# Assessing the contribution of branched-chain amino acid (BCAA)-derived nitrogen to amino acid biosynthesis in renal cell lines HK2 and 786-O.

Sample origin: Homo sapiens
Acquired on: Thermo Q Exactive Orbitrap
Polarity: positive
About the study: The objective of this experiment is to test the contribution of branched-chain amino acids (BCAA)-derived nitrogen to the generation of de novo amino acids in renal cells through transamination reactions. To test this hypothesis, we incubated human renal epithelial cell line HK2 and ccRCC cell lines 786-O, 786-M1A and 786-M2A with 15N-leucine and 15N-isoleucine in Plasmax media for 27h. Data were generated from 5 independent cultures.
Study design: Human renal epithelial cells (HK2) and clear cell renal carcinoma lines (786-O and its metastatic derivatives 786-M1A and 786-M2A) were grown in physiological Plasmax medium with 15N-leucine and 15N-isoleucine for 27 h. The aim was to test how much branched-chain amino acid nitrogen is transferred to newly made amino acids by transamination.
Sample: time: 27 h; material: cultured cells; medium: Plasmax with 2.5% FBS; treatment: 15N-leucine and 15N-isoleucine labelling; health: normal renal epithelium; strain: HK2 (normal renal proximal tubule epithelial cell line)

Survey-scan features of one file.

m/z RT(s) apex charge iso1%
664.113 643 2.9e7 1 33
542.066 643 1.5e6 1 25
198.052 644 1.7e6 1 9
216.062 645 2.8e7 1 6
332.560 645 1.6e7 2 27
212.094 647 1.1e8 1 7
194.084 647 1.1e7 1 9
238.044 647 5.3e6 1 5
123.055 647 4.8e6 - -
227.113 647 4.6e6 1 10
427.149 647 2.9e6 1 14
473.118 647 1.8e6 1 18
361.181 648 3.3e6 1 13
449.131 648 1.7e6 1 12
104.070 652 1.4e7 - -
135.041 653 4.5e6 1 6
134.044 656 3.0e7 1 4
176.055 656 7.4e6 1 6
198.037 656 3.1e6 1 6
88.039 656 2.5e6 - -
158.044 656 2.4e6 1 6
101.071 656 1.6e6 - -
177.051 656 1.3e6 - -
113.071 657 2.6e6 1 7
176.102 658 8.1e7 1 7
159.076 658 4.7e7 1 6
198.084 659 1.1e7 1 7
214.058 659 1.4e6 1 8
245.112 661 2.5e6 1 13
146.980 667 3.7e6 - -
111.116 667 1.6e6 - -
250.050 668 3.2e6 1 9
184.096 670 1.8e6 - -
156.041 670 1.2e6 - -
184.080 672 4.0e6 - -
445.163 672 3.3e6 - -
184.100 672 1.7e6 - -
98.984 672 1.2e6 - -
395.160 673 2.3e6 1 16
284.031 673 1.8e6 - -
184.073 675 6.7e8 1 5
417.141 675 5.9e6 - -
367.138 675 4.5e6 1 10
185.070 675 2.6e6 - -
389.120 676 2.1e6 1 10
206.054 677 2.4e7 1 6
98.984 677 1.3e6 - -
222.028 677 1.2e6 - -
124.999 678 1.5e6 - -
184.141 678 1.3e6 - -
184.082 680 3.6e6 - -
184.084 680 1.6e6 - -
100.112 683 2.1e7 1 8
124.086 683 1.4e6 - -
104.070 685 7.1e6 - -
188.175 685 1.2e6 - -
124.086 688 1.2e6 - -
234.076 691 3.7e7 1 7
489.113 691 4.6e6 1 19
216.066 692 2.7e6 - -
183.110 693 1.9e6 1 14
203.052 693 1.5e6 - -
399.143 695 2.2e7 - -
400.140 695 3.8e6 - -
111.116 695 1.4e6 - -
161.128 696 1.6e6 - -
608.086 698 4.5e6 1 29
204.086 698 2.1e6 1 10
367.138 698 1.7e6 1 11
124.087 698 1.2e6 - -
262.049 700 3.0e7 1 3
132.076 700 1.6e7 1 5
234.024 700 3.7e6 1 7
290.019 700 2.5e6 - -
216.013 700 2.3e6 - -
395.107 700 2.1e6 - -
395.160 700 1.6e6 1 20
185.070 700 1.3e6 - -
340.026 700 1.2e6 1 16
212.042 701 1.1e8 1 4
184.065 701 2.1e6 - -
423.077 701 1.7e6 - -
213.039 701 1.2e6 - -
250.050 706 3.1e6 1 7
104.107 708 3.2e7 1 4
104.107 715 5.9e7 1 0
105.110 715 3.2e6 1 2
111.066 715 1.5e6 - -
83.060 715 1.4e6 1 7
101.071 715 1.3e6 - -
335.072 716 2.8e6 1 10
156.076 720 1.8e6 1 7
104.070 722 1.1e7 - -
131.117 722 4.6e6 1 6
114.091 722 3.2e6 1 7
263.123 722 2.2e6 1 8
142.026 724 2.9e6 - -
265.111 724 2.2e6 - -
308.090 725 4.9e6 1 7
223.074 727 2.7e6 1 8
288.252 729 1.3e6 - -
428.035 730 2.5e6 - -
144.982 744 3.5e7 1 0
239.138 744 4.0e6 - -
145.985 744 1.6e6 1 5
124.087 744 1.3e6 - -
83.060 745 1.3e6 - -
584.086 749 2.4e6 1 25
405.008 749 1.8e6 - -
422.034 749 1.5e6 - -
618.195 761 2.0e6 - -
707.220 763 1.4e6 - -
706.649 764 1.8e6 - -
617.820 764 1.5e6 - -
618.694 765 3.4e6 - -
618.569 765 3.3e6 2 51
618.444 765 2.9e6 2 97
618.071 765 2.1e6 - -
706.792 765 2.0e6 1 12
707.077 765 1.7e6 - -
706.365 765 1.5e6 - -
706.507 765 1.4e6 - -
618.819 766 3.4e6 - -
277.102 768 2.9e6 1 9
707.363 769 1.3e6 - -
617.946 770 1.8e6 - -
242.641 770 1.4e6 2 29
305.097 771 1.3e7 1 8
148.060 771 3.5e6 1 6
306.094 771 3.2e6 1 9
327.078 771 3.0e6 1 6
618.320 771 2.1e6 - -
706.935 771 1.9e6 1 7
710.217 790 1.8e6 1 49
710.502 790 1.7e6 1 19
710.360 792 1.8e6 - -
709.788 792 1.5e6 - -
710.644 793 1.8e6 - -
709.931 794 2.3e6 - -
710.787 794 1.8e6 - -
710.074 798 1.8e6 - -
508.001 799 4.6e6 1 25
710.930 799 1.4e6 - -
203.150 804 2.6e6 1 9
136.061 817 2.4e6 - -
139.017 819 1.8e6 - -
111.116 821 1.9e6 1 10
137.070 827 4.8e8 1 0
104.070 828 8.1e6 - -
137.052 829 3.1e6 1 7
137.075 831 3.2e6 - -
137.066 832 9.1e6 - -
138.068 832 7.0e6 - -
137.087 832 3.8e6 1 10
369.248 832 1.6e6 1 17
137.070 834 1.1e9 1 7
189.159 836 2.0e6 1 13
137.056 837 2.6e6 1 9
137.027 837 2.2e6 1 6
137.116 837 1.2e6 - -
261.120 838 1.3e6 - -
137.054 841 2.6e6 1 8
138.076 842 1.5e6 - -
137.088 843 2.2e6 - -
100.112 847 2.4e6 - -
133.097 857 7.2e6 1 6
136.061 857 3.2e6 - -
116.070 859 4.7e6 1 6
161.128 859 1.3e6 - -
136.061 863 3.1e6 - -
144.101 866 1.2e6 1 8
161.128 868 4.7e6 1 8
234.076 882 8.5e6 1 7
104.070 882 5.8e6 - -
322.076 882 5.3e6 1 9
246.180 889 8.4e6 1 11
157.169 894 1.3e6 - -
147.112 914 1.4e7 1 7
130.086 914 6.4e6 1 7
100.112 928 1.4e6 - -
328.010 930 1.2e6 - -
175.118 937 1.3e7 1 7
327.007 961 1.3e7 - -
329.004 961 1.2e7 - -
218.185 974 2.3e6 1 11
331.001 1018 3.8e6 - -
139.017 1018 2.5e6 - -
250.999 1022 1.3e6 - -
250.050 1028 1.4e6 1 10
212.032 1041 1.7e6 1 9
202.921 1043 1.7e6 - -
128.970 1047 1.2e6 - -
169.979 1047 1.2e6 - -
398.883 1048 1.8e6 - -
128.953 1050 4.9e8 1 1
234.917 1050 1.2e8 1 2
274.909 1050 9.2e7 1 2
340.880 1050 3.8e7 1 4
318.899 1050 3.8e7 1 4
446.844 1050 1.5e7 1 6
424.863 1050 1.3e7 - -
252.927 1050 1.3e7 1 3
208.938 1050 1.2e7 1 2
654.827 1050 6.9e6 1 10
508.845 1050 6.4e6 1 8
358.891 1050 6.4e6 - -
592.826 1050 5.5e6 1 7
212.935 1050 5.1e6 1 2
530.827 1050 4.2e6 1 9
309.202 1050 4.1e6 1 20
614.808 1050 4.0e6 1 9
636.790 1050 3.7e6 1 9
738.808 1050 2.8e6 1 10
658.772 1050 2.6e6 1 9
698.790 1050 2.4e6 1 13
354.894 1050 2.3e6 - -
720.772 1050 1.6e6 - -
106.971 1050 1.3e6 - -
168.945 1051 6.7e7 1 1
296.917 1051 2.2e7 1 4
380.873 1051 2.1e7 1 4
380.899 1051 1.4e7 1 6
464.881 1051 1.2e7 1 6
486.863 1051 1.1e7 1 7
548.863 1051 9.2e6 1 8
570.845 1051 9.0e6 1 8
486.837 1051 8.1e6 1 5
552.808 1051 7.6e6 1 6
716.827 1051 6.0e6 1 11
676.808 1051 4.4e6 1 8
358.917 1051 3.2e6 1 7
420.865 1051 3.1e6 1 8
685.827 1051 1.3e6 - -
643.835 1051 1.2e6 - -
402.881 1052 2.0e7 1 6
526.881 1052 1.0e7 - -
632.845 1052 8.3e6 1 9
610.863 1052 4.4e6 1 9
694.845 1052 3.8e6 - -
128.948 1052 3.3e6 - -
592.800 1052 2.6e6 - -
128.957 1052 2.5e6 - -
128.959 1052 1.2e6 - -
314.901 1053 6.0e6 - -
442.899 1053 1.6e6 - -
128.938 1055 1.8e6 - -
130.957 1056 3.4e6 - -
128.949 1056 2.6e6 - -
462.818 1059 2.8e6 1 6
648.819 1059 1.9e6 1 13
586.818 1059 1.8e6 1 12
568.782 1059 1.7e6 1 10
502.811 1059 1.5e6 - -
670.800 1059 1.4e6 1 13
732.801 1059 1.2e6 1 13
396.847 1060 4.7e6 - -
418.855 1060 3.9e6 1 5
542.855 1060 2.7e6 1 8
480.855 1060 2.5e6 1 7
440.837 1060 2.4e6 - -
502.837 1060 2.3e6 1 8
564.837 1060 2.3e6 1 7
524.819 1060 1.5e6 - -
250.891 1061 2.6e7 1 2
290.883 1061 1.7e7 1 3
334.873 1061 7.8e6 1 4
356.854 1061 7.2e6 1 4
312.891 1061 4.0e6 - -
268.901 1061 3.1e6 - -
396.873 1061 2.7e6 1 7
184.919 1063 1.5e7 1 1
224.912 1063 2.2e6 - -
144.927 1064 8.2e7 1 1
306.857 1064 4.4e6 - -
78.955 1064 4.0e6 - -
350.846 1064 2.2e6 - -
228.909 1064 1.8e6 - -
412.821 1064 1.6e6 - -
372.828 1065 2.1e6 - -
266.864 1066 7.3e6 1 3
200.893 1066 4.3e6 - -
94.929 1066 2.0e6 - -
160.901 1068 1.6e7 1 1
282.838 1068 1.3e6 - -
176.875 1069 1.4e6 - -
325.176 1074 1.7e6 1 20
250.050 1077 5.0e6 1 8
146.980 1102 2.8e6 - -
104.070 1162 2.8e6 - -
104.070 1171 2.7e6 - -
97.991 1210 1.3e6 - -
139.017 1217 2.4e6 - -
139.017 1242 2.3e6 - -
234.076 1243 6.4e6 1 8
97.991 1257 1.2e6 - -
111.116 1263 3.0e6 - -
213.098 1263 2.5e6 - -
212.094 1267 3.4e7 - -
194.084 1267 6.7e6 - -
214.090 1267 1.6e6 1 8
146.980 1277 3.7e6 - -
276.195 1280 4.0e6 1 18
288.252 1282 5.2e6 1 17
310.234 1282 2.2e6 1 16
316.283 1287 1.8e6 1 19
388.225 1290 1.5e6 1 27
100.112 1342 1.2e6 - -
83.060 1391 1.4e6 - -
228.268 1412 1.9e6 1 16
83.060 1458 1.5e6 - -
